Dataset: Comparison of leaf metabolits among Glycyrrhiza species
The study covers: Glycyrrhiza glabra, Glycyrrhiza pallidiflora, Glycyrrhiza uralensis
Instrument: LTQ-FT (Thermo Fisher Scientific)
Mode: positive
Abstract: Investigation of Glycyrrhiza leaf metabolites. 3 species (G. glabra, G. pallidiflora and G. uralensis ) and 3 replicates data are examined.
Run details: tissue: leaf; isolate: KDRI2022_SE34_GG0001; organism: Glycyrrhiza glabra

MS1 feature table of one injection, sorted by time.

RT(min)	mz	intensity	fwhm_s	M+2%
42.90	464.213	1.0e5	6	-
42.90	653.275	9.3e4	8	-
42.90	505.256	5.1e4	5	-
42.90	435.165	4.5e4	14	-
42.90	413.233	3.1e4	6	-
42.92	397.118	7.6e4	8	-
42.92	398.132	6.6e4	6	-
42.94	1124.683	1.1e5	14	-
42.94	458.254	8.9e4	5	-
42.94	463.173	4.3e4	5	-
42.94	397.124	3.5e4	7	-
42.94	489.212	3.1e4	7	-
42.97	441.191	6.9e4	8	-
42.97	810.917	5.9e4	15	-
42.97	774.464	3.4e4	7	-
42.97	383.222	2.9e4	16	-
42.97	377.042	2.5e4	27	-
42.99	309.148	7.5e4	4	-
43.01	408.225	1.1e5	5	-
43.01	285.076	3.2e4	7	-
43.03	765.326	7.2e4	7	-
43.03	351.156	4.2e4	8	-
43.03	448.248	3.0e4	5	-
43.03	871.423	2.9e4	10	-
43.03	803.378	2.7e4	7	-
43.05	407.210	1.4e5	9	-
43.05	849.441	1.2e5	9	16
43.05	447.201	1.1e5	24	-
43.05	831.449	9.8e4	5	-
43.05	447.209	9.5e4	25	24
43.05	747.354	9.3e4	5	-
43.05	463.188	8.5e4	22	-
43.05	351.151	6.6e4	10	-
43.05	866.435	6.2e4	10	-
43.05	866.468	5.3e4	10	31
43.05	406.707	5.2e4	8	-
43.05	221.126	4.5e4	14	-
43.05	1033.507	4.4e4	14	-
43.05	309.142	3.9e4	10	-
43.05	814.464	3.9e4	5	-
43.05	365.211	3.8e4	12	-
43.05	701.313	3.6e4	7	-
43.05	424.716	3.6e4	8	-
43.05	683.286	3.3e4	14	-
43.05	369.134	3.3e4	7	-
43.05	406.719	3.1e4	8	-
43.05	802.261	3.0e4	8	-
43.05	871.390	3.0e4	12	-
43.05	221.131	2.7e4	12	-
43.05	800.264	2.7e4	12	-
43.05	203.611	2.7e4	10	-
43.05	406.715	2.6e4	8	-
43.07	221.130	4.2e4	15	-
43.07	843.448	3.3e4	9	-
43.07	221.124	3.1e4	12	-
43.07	656.319	2.6e4	7	-
43.07	339.159	2.6e4	15	-
43.07	438.236	2.5e4	8	-
43.10	679.280	3.1e4	9	-
43.10	879.470	2.4e4	5	-
43.12	853.405	5.1e4	8	-
43.12	853.437	4.9e4	7	-
43.12	679.260	4.4e4	9	-
43.12	477.225	4.4e4	15	-
43.14	411.217	1.3e5	9	-
43.14	472.270	7.7e4	8	-
43.14	437.233	7.5e4	9	-
43.14	779.344	7.2e4	9	-
43.14	285.077	6.2e4	8	-
43.14	695.286	5.5e4	7	-
43.14	255.067	5.0e4	8	-
43.14	379.191	3.7e4	5	-
43.14	845.388	3.5e4	5	-
43.14	343.154	3.4e4	8	-
43.14	875.436	3.2e4	8	-
43.14	896.497	2.6e4	8	-
43.14	840.434	2.5e4	8	-
43.16	255.061	1.0e5	11	-
43.16	271.055	5.9e4	9	-
43.16	255.063	5.9e4	11	-
43.16	421.150	4.6e4	8	-
43.16	399.180	2.5e4	12	-
43.18	271.058	4.7e4	11	-
43.18	309.998	3.1e4	13	-
43.18	709.302	2.9e4	20	-
43.23	286.074	8.2e4	12	-
43.23	308.001	8.0e4	11	-
43.23	355.109	6.0e4	11	-
43.23	425.233	4.9e4	8	-
43.23	380.032	4.2e4	5	-
43.23	299.055	3.8e4	4	-
43.23	1101.698	2.5e4	35	-
43.25	378.035	1.2e5	45	-
43.27	258.084	3.9e4	8	-
43.29	355.119	9.2e4	5	-
43.29	842.485	9.1e4	7	-
43.29	725.370	4.1e4	7	-
43.29	435.214	3.1e4	12	-
43.29	395.222	2.9e4	8	-
43.32	431.263	7.1e4	8	-
43.32	1125.686	4.9e4	24	-
43.32	369.133	4.7e4	8	-
43.32	413.221	4.5e4	9	-
43.32	430.246	3.6e4	9	-
43.32	357.133	2.5e4	9	-
43.34	309.998	4.3e4	28	-
43.34	421.201	3.1e4	11	-
43.34	842.468	2.6e4	8	-
43.34	763.412	2.4e4	14	-
43.39	758.470	4.4e4	15	-
43.41	257.082	1.3e5	8	-
43.41	763.426	1.1e5	14	-
43.41	653.275	7.1e4	23	-
43.41	435.178	6.5e4	7	-
43.41	610.285	6.4e4	28	-
43.41	383.222	6.3e4	11	-
43.41	371.146	4.8e4	10	-
43.41	721.338	4.4e4	14	-
43.41	371.154	4.3e4	7	-
43.41	441.191	4.1e4	7	-
43.41	380.032	3.7e4	18	-
43.41	365.210	3.6e4	32	-
43.41	344.156	3.4e4	10	-
43.41	1039.547	2.9e4	12	-
43.41	395.222	2.7e4	6	-
43.41	431.226	2.5e4	8	-
43.41	1034.591	2.4e4	14	-
43.43	458.254	7.3e4	4	-
43.43	463.210	7.1e4	15	-
43.43	767.381	4.1e4	8	-
43.43	372.143	2.5e4	6	-
43.46	371.140	1.2e5	8	-
43.46	779.405	3.2e4	17	-
43.48	344.158	1.4e5	9	-
43.48	343.146	1.3e5	11	-
43.48	458.254	9.4e4	11	-
43.48	441.228	4.7e4	14	-
43.48	755.344	2.9e4	8	-
43.48	235.177	2.6e4	35	-
43.48	287.085	2.5e4	8	-
43.50	435.178	7.9e4	8	-
43.50	529.278	7.0e4	14	-
43.50	287.091	6.4e4	8	-
43.50	774.450	2.6e4	14	-
43.52	430.223	9.3e4	12	-
43.52	696.417	2.5e4	10	-
43.55	774.465	1.1e5	14	9
43.55	655.291	3.2e4	9	-
43.55	701.373	3.2e4	11	-
43.57	235.181	4.9e4	31	-
43.57	779.380	3.2e4	16	-
43.57	437.232	2.7e4	8	-
43.59	363.196	9.0e4	9	-
43.59	425.220	6.2e4	9	-
43.59	425.228	4.9e4	9	-
43.59	795.452	3.7e4	14	-
43.59	380.032	2.7e4	10	-
43.59	426.231	2.4e4	6	-
43.59	365.216	2.4e4	6	-
43.62	365.202	5.1e4	10	-
43.62	309.149	4.6e4	10	-
43.62	316.089	4.4e4	6	-
43.65	339.159	4.6e4	9	-
43.65	395.211	3.6e4	10	-
43.67	477.225	1.2e5	12	-
43.70	472.270	9.0e4	16	-
43.70	863.514	6.1e4	20	17
43.70	421.161	2.7e4	16	-
43.72	257.081	7.5e4	11	-
43.72	548.301	6.4e4	9	-
43.72	437.233	5.3e4	12	-
43.72	532.278	2.5e4	9	-
43.74	429.296	5.1e4	8	-
43.74	341.173	2.5e4	9	-
43.76	342.142	1.3e5	7	-
43.76	921.484	8.5e4	8	-
43.76	493.220	7.1e4	9	-
43.76	667.349	6.4e4	8	-
43.76	795.416	6.1e4	11	-
43.78	341.175	8.8e4	8	-
43.78	416.195	6.6e4	7	-
43.78	790.460	6.3e4	10	-
43.78	879.510	6.2e4	11	-
43.78	358.202	5.6e4	8	-
43.78	811.447	5.6e4	12	-
43.78	916.528	5.5e4	8	-
43.78	874.555	5.2e4	10	-
43.78	421.150	3.3e4	8	-
43.78	437.137	3.3e4	8	-
43.78	429.285	2.8e4	8	-
43.78	775.425	2.8e4	8	-
43.78	806.492	2.7e4	8	-
43.78	380.033	2.6e4	11	-
43.81	653.275	7.1e4	10	-
43.81	416.202	5.1e4	8	-
43.81	309.998	4.2e4	12	-
43.81	1125.686	3.5e4	10	-
43.81	373.165	2.4e4	8	-
43.81	208.100	2.4e4	8	-
43.83	932.523	5.4e4	7	-
43.83	384.223	5.0e4	13	-
43.85	684.396	8.2e4	7	-
43.85	937.479	6.6e4	7	-
43.85	649.359	6.4e4	8	-
43.85	388.217	3.3e4	16	-
43.88	389.215	6.7e4	7	-
43.88	764.350	4.8e4	9	-
43.90	343.154	1.1e5	7	-
43.90	388.202	7.7e4	16	-
43.90	388.208	4.3e4	16	-
43.90	323.128	3.9e4	5	-
43.92	393.202	1.0e5	9	-
43.92	315.123	8.5e4	9	-
43.92	371.176	7.4e4	9	-
43.92	327.157	6.9e4	12	-
43.92	273.112	5.1e4	12	-
43.92	371.182	4.1e4	11	-
43.92	271.097	3.7e4	8	-
43.92	337.144	2.9e4	9	-
43.94	393.196	1.3e5	9	-
43.94	327.152	9.8e4	11	-
43.94	753.401	7.4e4	9	-
43.94	782.463	5.4e4	11	-
43.94	259.097	5.1e4	9	-
43.94	343.146	2.6e4	11	-
43.96	323.128	1.3e5	9	-
43.96	451.284	2.9e4	11	-
43.99	323.121	2.4e4	11	-
44.01	341.142	2.6e4	12	-
44.03	378.035	5.8e4	7	-
44.08	355.118	7.6e4	10	-
44.08	423.168	4.6e4	9	-
44.08	895.505	3.6e4	15	-
44.08	737.333	2.8e4	20	-
44.10	407.186	7.5e4	10	-
44.10	441.191	2.4e4	8	-
44.12	413.233	1.1e5	12	-
44.12	425.184	1.1e5	10	-
44.12	378.035	8.2e4	19	-
44.12	425.191	8.0e4	8	-
44.12	308.001	4.5e4	12	-
44.12	725.369	4.1e4	13	-
44.12	742.396	3.1e4	16	-
44.12	890.549	2.7e4	15	-
44.14	789.404	3.0e4	10	-
44.23	383.212	1.2e5	9	-
44.23	343.154	4.7e4	8	-
44.23	767.344	3.2e4	15	-
44.23	380.032	3.1e4	13	-
44.25	810.416	4.9e4	25	-
44.25	861.499	4.3e4	14	-
44.25	329.175	4.2e4	40	-
44.25	235.181	4.2e4	6	-
44.25	695.286	4.1e4	23	-
44.25	309.998	3.7e4	24	-
44.25	431.313	3.3e4	6	-
44.25	782.464	3.0e4	8	-
44.25	681.270	2.5e4	10	-
44.27	340.126	9.1e4	6	-
44.30	472.269	2.7e4	5	-
44.30	686.370	2.7e4	9	-
44.30	919.468	2.6e4	9	-
44.30	609.256	2.6e4	43	-
44.30	761.410	2.5e4	13	-
44.32	341.135	4.5e4	11	-
44.34	339.120	1.2e5	15	-
44.34	431.314	8.7e4	5	-
44.34	653.275	8.5e4	14	-
44.34	323.128	6.5e4	9	-
44.34	477.225	5.3e4	7	-
44.34	739.385	2.9e4	8	-
44.34	380.032	2.9e4	8	-
44.34	756.412	2.7e4	12	-
44.36	446.202	3.3e4	8	-
44.41	423.217	1.3e5	7	-
44.41	283.058	2.8e4	11	-
44.43	445.199	9.9e4	9	-
44.43	440.243	6.4e4	12	-
44.43	463.173	4.9e4	9	-
44.43	283.055	3.8e4	11	-
44.43	505.220	2.7e4	12	-
44.47	758.391	6.7e4	8	20
44.47	467.206	2.7e4	5	-
44.50	371.186	1.1e5	9	-
44.50	763.425	1.1e5	13	15
44.50	388.202	6.1e4	10	-
44.50	315.123	3.8e4	7	-
44.52	774.465	9.3e4	10	-
44.52	779.420	8.5e4	12	-
44.52	758.470	5.8e4	11	-
44.52	393.168	4.5e4	10	-
44.52	779.405	3.2e4	9	-
44.52	561.379	3.1e4	11	-
44.52	763.347	2.7e4	10	-
44.54	424.184	8.5e4	4	-
44.54	385.129	7.5e4	8	-
44.54	235.181	4.8e4	57	-
44.54	1007.557	4.8e4	12	-
44.54	767.344	3.3e4	15	-
44.54	393.206	3.3e4	8	-
44.54	1002.601	3.1e4	14	-
44.59	423.168	9.0e4	11	-
44.59	367.118	3.8e4	8	-
44.59	477.225	2.9e4	20	-
44.59	211.587	2.4e4	8	-
44.62	376.038	9.1e4	33	-
44.62	1018.596	8.9e4	22	18
44.62	378.035	7.7e4	33	38
44.62	1023.551	7.4e4	21	23
44.62	861.499	4.7e4	11	-
44.62	309.998	4.0e4	32	-
44.62	423.187	4.0e4	11	-
44.62	1034.591	3.3e4	17	-
44.62	371.149	3.3e4	13	-
44.62	1039.546	3.2e4	18	-
44.62	370.136	2.8e4	9	-
44.62	812.438	2.5e4	7	-
44.65	775.425	1.1e5	10	10
44.65	669.306	5.8e4	12	-
44.65	775.385	2.5e4	9	-
44.68	871.441	6.9e4	13	-
44.68	866.435	5.6e4	10	19
44.68	369.170	5.3e4	13	-
44.68	357.170	4.2e4	10	-
44.68	442.266	3.7e4	18	-
44.71	425.220	1.0e5	16	9
44.71	442.246	9.8e4	18	-
44.71	866.469	6.9e4	8	22
44.71	425.228	6.6e4	18	29
44.71	343.154	5.1e4	12	-
44.71	463.188	4.4e4	16	-
44.71	325.144	4.2e4	12	-
44.71	259.097	2.9e4	10	-
44.71	871.423	2.4e4	8	-
44.74	283.060	8.1e4	11	-
44.74	493.295	4.2e4	10	-
44.74	339.119	4.1e4	11	-
44.76	383.222	1.0e5	11	-
44.76	339.115	6.5e4	11	-
44.79	447.214	9.0e4	16	-
44.79	370.137	8.1e4	6	-
44.79	342.142	8.0e4	20	-
44.79	442.254	5.1e4	21	-
44.79	786.465	3.4e4	13	-
44.82	484.269	1.2e5	6	-
44.82	313.071	6.1e4	5	-
44.84	810.387	3.2e4	10	-
44.84	521.288	3.0e4	10	-
44.84	505.220	2.6e4	8	-
44.87	770.470	5.3e4	12	-
44.87	323.128	5.1e4	14	-
44.90	956.574	4.7e4	9	-
44.93	449.232	1.1e5	7	-
44.93	383.222	8.5e4	7	-
44.93	484.306	5.7e4	7	-
44.93	323.128	5.2e4	9	-
44.93	484.253	3.9e4	12	-
44.93	484.263	3.5e4	7	-
44.93	667.280	2.6e4	43	-
44.96	1046.664	1.2e5	10	20
44.96	353.269	1.1e5	11	-
44.96	497.311	1.1e5	11	-
44.96	369.124	9.0e4	26	-
44.96	532.329	8.4e4	11	-
44.96	369.130	7.0e4	24	24
44.96	515.322	6.0e4	11	-
44.96	489.209	5.5e4	11	-
44.96	883.449	5.3e4	11	-
44.96	1123.597	3.9e4	18	24
44.96	667.261	2.9e4	41	-
44.96	506.203	2.8e4	13	-
44.96	1051.544	2.5e4	9	-
44.96	1029.637	2.4e4	9	-
44.99	341.130	9.0e4	14	-
44.99	537.284	7.2e4	14	-
44.99	881.543	6.6e4	9	-
45.02	311.164	6.7e4	10	-
45.02	341.135	5.9e4	12	-
45.02	533.345	2.6e4	14	-
45.06	367.223	8.8e4	13	-
45.06	311.164	6.4e4	7	-
45.08	385.129	7.7e4	7	-
45.08	378.035	6.5e4	19	-
45.08	463.173	6.3e4	6	-
45.08	810.416	4.7e4	23	-
45.08	472.270	4.6e4	9	-
45.08	369.138	3.9e4	27	-
45.08	761.409	3.4e4	9	-
45.08	721.338	3.2e4	16	-
45.08	767.344	2.5e4	14	-
45.10	477.225	9.7e4	9	-
45.10	791.420	6.9e4	9	-
45.10	590.312	4.8e4	7	-
45.10	425.196	3.2e4	11	-
45.10	786.465	2.8e4	7	-
45.10	756.412	2.6e4	9	-
45.10	313.064	2.5e4	10	-
45.20	505.199	9.3e4	16	-
45.20	595.197	6.2e4	11	-
45.20	309.999	3.9e4	6	-
